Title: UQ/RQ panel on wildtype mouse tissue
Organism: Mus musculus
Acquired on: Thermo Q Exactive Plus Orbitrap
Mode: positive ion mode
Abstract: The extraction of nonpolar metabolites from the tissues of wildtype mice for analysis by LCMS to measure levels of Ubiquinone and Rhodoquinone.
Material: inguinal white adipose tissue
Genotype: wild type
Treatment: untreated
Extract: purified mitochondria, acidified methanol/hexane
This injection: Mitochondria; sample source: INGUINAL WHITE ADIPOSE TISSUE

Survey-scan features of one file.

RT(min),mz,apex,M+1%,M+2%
1.10,704.504,1.6e4,-,-
1.10,605.426,1.9e4,-,-
1.11,682.487,2.1e4,25,-
1.11,837.538,1.7e4,-,-
1.12,787.597,1.4e4,-,-
1.13,660.477,2.3e4,60,-
1.15,628.499,1.4e4,-,-
1.15,638.960,1.8e4,42,-
1.15,900.744,1.8e4,-,-
1.16,846.621,1.3e4,-,-
1.16,638.461,2.5e4,-,-
1.16,610.185,2.2e4,-,-
1.18,709.513,1.7e4,-,-
1.18,616.448,3.4e4,61,-
1.18,936.687,2.7e4,52,-
1.18,628.498,1.4e4,-,-
1.19,784.586,1.4e4,-,-
1.21,755.532,1.4e4,67,-
1.22,616.480,2.0e4,-,-
1.23,733.522,2.0e4,70,-
1.25,711.507,2.5e4,34,-
1.26,712.007,1.9e4,44,-
1.27,872.724,2.2e4,-,-
1.27,836.533,3.1e4,-,-
1.28,689.493,2.9e4,-,-
1.29,689.994,2.0e4,75,-
1.29,787.595,1.5e4,-,-
1.29,812.510,1.8e4,-,-
1.31,784.587,1.5e4,28,-
1.31,667.480,3.8e4,72,-
1.32,644.497,1.6e4,-,-
1.32,627.539,1.6e4,-,-
1.34,645.467,4.5e4,63,-
1.35,646.471,1.5e4,-,-
1.37,623.453,4.0e4,80,-
1.37,950.701,2.4e4,54,-
1.37,722.503,1.7e4,-,-
1.41,601.439,4.4e4,76,-
1.41,686.202,2.4e4,-,-
1.42,906.674,6.4e4,57,18
1.43,677.481,1.4e4,-,-
1.43,655.499,1.5e4,-,-
1.45,837.536,1.7e4,-,-
1.46,846.619,1.5e4,-,-
1.46,900.745,1.8e4,-,-
1.46,815.701,1.6e4,-,-
1.47,832.241,2.5e4,-,-
1.47,784.584,1.4e4,-,-
1.47,929.777,1.9e4,35,-
1.47,633.455,1.5e4,-,-
1.48,649.431,1.5e4,-,-
1.48,787.595,1.3e4,-,-
1.48,837.542,1.4e4,-,-
1.48,611.474,2.0e4,-,-
1.50,820.626,2.5e4,25,-
1.51,746.572,1.5e4,-,-
1.52,808.585,1.8e4,-,-
1.54,605.403,1.6e4,-,-
1.54,837.537,1.6e4,-,-
1.56,846.620,1.6e4,47,-
1.59,813.556,1.5e4,64,-
1.62,837.541,1.4e4,-,-
1.62,746.572,1.4e4,-,-
1.63,791.561,3.5e4,59,-
1.63,833.243,2.0e4,-,-
1.64,873.721,1.4e4,-,-
1.64,818.596,1.4e4,-,-
1.65,792.561,2.9e4,-,-
1.66,769.550,3.4e4,75,-
1.66,747.542,1.4e4,-,-
1.67,770.553,1.4e4,-,-
1.68,920.688,1.6e4,-,-
1.68,627.545,1.3e4,-,-
1.70,747.533,4.0e4,66,-
1.73,876.662,2.0e4,43,-
1.74,725.521,4.5e4,74,-
1.74,627.538,1.4e4,-,-
1.75,726.528,1.7e4,-,-
1.76,636.326,2.1e4,-,-
1.76,628.498,1.4e4,-,-
1.79,704.009,4.2e4,57,-
1.79,644.507,2.0e4,-,-
1.79,837.538,1.6e4,-,-
1.80,832.636,1.9e4,55,-
1.80,703.508,5.1e4,-,-
1.81,784.584,1.4e4,-,-
1.81,900.745,1.6e4,-,-
1.82,810.596,2.3e4,-,-
1.83,600.495,3.0e4,31,-
1.85,789.620,1.8e4,-,-
1.88,659.482,6.4e4,-,-
1.89,659.984,5.1e4,52,-
1.90,768.556,2.0e4,-,-
1.91,787.598,1.5e4,-,-
1.92,789.623,1.4e4,-,-
1.93,638.473,2.2e4,-,-
1.93,627.539,1.5e4,-,-
1.93,637.469,6.4e4,73,-
1.94,744.582,2.9e4,39,-
1.99,837.537,1.6e4,-,-
